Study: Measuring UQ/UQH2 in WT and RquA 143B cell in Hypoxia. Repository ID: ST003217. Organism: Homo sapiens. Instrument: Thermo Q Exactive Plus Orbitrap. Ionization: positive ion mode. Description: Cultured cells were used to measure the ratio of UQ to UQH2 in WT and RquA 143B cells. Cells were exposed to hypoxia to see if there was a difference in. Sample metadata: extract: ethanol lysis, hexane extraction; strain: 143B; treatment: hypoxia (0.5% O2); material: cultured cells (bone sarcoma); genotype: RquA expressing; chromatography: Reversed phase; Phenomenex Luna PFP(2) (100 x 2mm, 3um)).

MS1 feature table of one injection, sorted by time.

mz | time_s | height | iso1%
898.538 | 45 | 3.6e4 | -
862.627 | 45 | 1.1e5 | -
757.972 | 45 | 1.0e5 | 34
727.568 | 45 | 1.0e5 | -
802.522 | 45 | 8.9e4 | -
651.972 | 45 | 8.5e4 | 18
885.548 | 45 | 8.3e4 | -
886.584 | 45 | 7.9e4 | -
865.593 | 45 | 7.1e4 | -
719.963 | 45 | 6.7e4 | -
903.648 | 45 | 5.2e4 | -
894.540 | 45 | 5.0e4 | -
926.564 | 45 | 4.7e4 | -
616.815 | 45 | 4.6e4 | -
882.520 | 45 | 4.2e4 | 65
929.518 | 45 | 4.1e4 | -
925.560 | 45 | 3.6e4 | -
897.538 | 45 | 3.5e4 | -
905.523 | 45 | 1.3e5 | -
932.542 | 45 | 1.2e5 | -
804.459 | 45 | 9.8e4 | -
735.956 | 45 | 9.5e4 | 34
804.982 | 45 | 8.5e4 | -
848.504 | 45 | 7.0e4 | -
842.614 | 45 | 6.5e4 | -
906.557 | 45 | 6.5e4 | -
890.535 | 45 | 4.8e4 | -
618.830 | 45 | 4.3e4 | -
684.806 | 45 | 4.0e4 | -
805.482 | 45 | 3.6e4 | -
965.789 | 45 | 6.3e4 | -
886.774 | 45 | 4.1e4 | -
954.764 | 45 | 3.9e4 | -
686.816 | 45 | 3.8e4 | -
968.813 | 45 | 6.6e4 | -
696.846 | 45 | 1.4e5 | 51
610.917 | 45 | 1.3e5 | -
746.879 | 45 | 1.1e5 | -
760.955 | 45 | 1.1e5 | -
973.508 | 45 | 9.8e4 | -
935.810 | 45 | 8.3e4 | -
969.809 | 45 | 7.8e4 | 55
799.832 | 45 | 5.4e4 | 63
713.822 | 45 | 3.7e4 | -
703.369 | 45 | 3.5e4 | -
916.787 | 45 | 1.5e5 | -
760.467 | 45 | 1.5e5 | -
814.879 | 45 | 8.1e4 | -
882.869 | 45 | 7.2e4 | -
906.535 | 45 | 6.5e4 | -
941.321 | 45 | 5.9e4 | 84
949.509 | 45 | 3.7e4 | -
694.822 | 46 | 1.7e5 | -
762.805 | 46 | 1.5e5 | -
901.813 | 46 | 1.2e5 | 36
969.798 | 46 | 9.1e4 | 47
736.460 | 46 | 8.5e4 | -
907.325 | 46 | 6.3e4 | -
863.589 | 46 | 5.9e4 | -
731.839 | 46 | 5.4e4 | 46
805.345 | 46 | 4.4e4 | 55
771.351 | 46 | 4.2e4 | -
848.790 | 46 | 1.7e5 | -
736.856 | 46 | 1.5e5 | -
738.433 | 46 | 1.4e5 | 75
966.789 | 46 | 1.4e5 | -
830.809 | 46 | 1.4e5 | -
716.425 | 46 | 1.3e5 | 84
877.562 | 46 | 1.3e5 | -
668.869 | 46 | 1.3e5 | -
984.770 | 46 | 1.3e5 | -
678.902 | 46 | 1.2e5 | 21
764.832 | 46 | 1.1e5 | 56
772.835 | 46 | 1.0e5 | -
694.413 | 46 | 1.0e5 | 45
893.529 | 46 | 1.0e5 | -
832.817 | 46 | 9.5e4 | 85
900.815 | 46 | 9.1e4 | -
867.818 | 46 | 8.6e4 | 47
600.885 | 46 | 8.4e4 | -
782.960 | 46 | 7.8e4 | -
950.853 | 46 | 7.3e4 | -
873.334 | 46 | 7.1e4 | -
608.879 | 46 | 4.3e4 | -
945.807 | 46 | 3.8e4 | -
714.820 | 46 | 3.5e4 | 70
737.360 | 46 | 3.5e4 | -
961.507 | 46 | 5.8e4 | -
930.510 | 46 | 5.3e4 | -
714.444 | 46 | 3.9e4 | 99
630.620 | 46 | 1.6e5 | 47
685.438 | 46 | 7.6e4 | -
884.570 | 46 | 5.2e4 | -
864.600 | 46 | 1.6e5 | -
900.567 | 46 | 1.3e5 | 49
946.541 | 46 | 1.3e5 | 44
905.531 | 46 | 1.3e5 | -
960.506 | 46 | 1.0e5 | -
713.947 | 46 | 9.5e4 | -
672.399 | 46 | 8.6e4 | 64
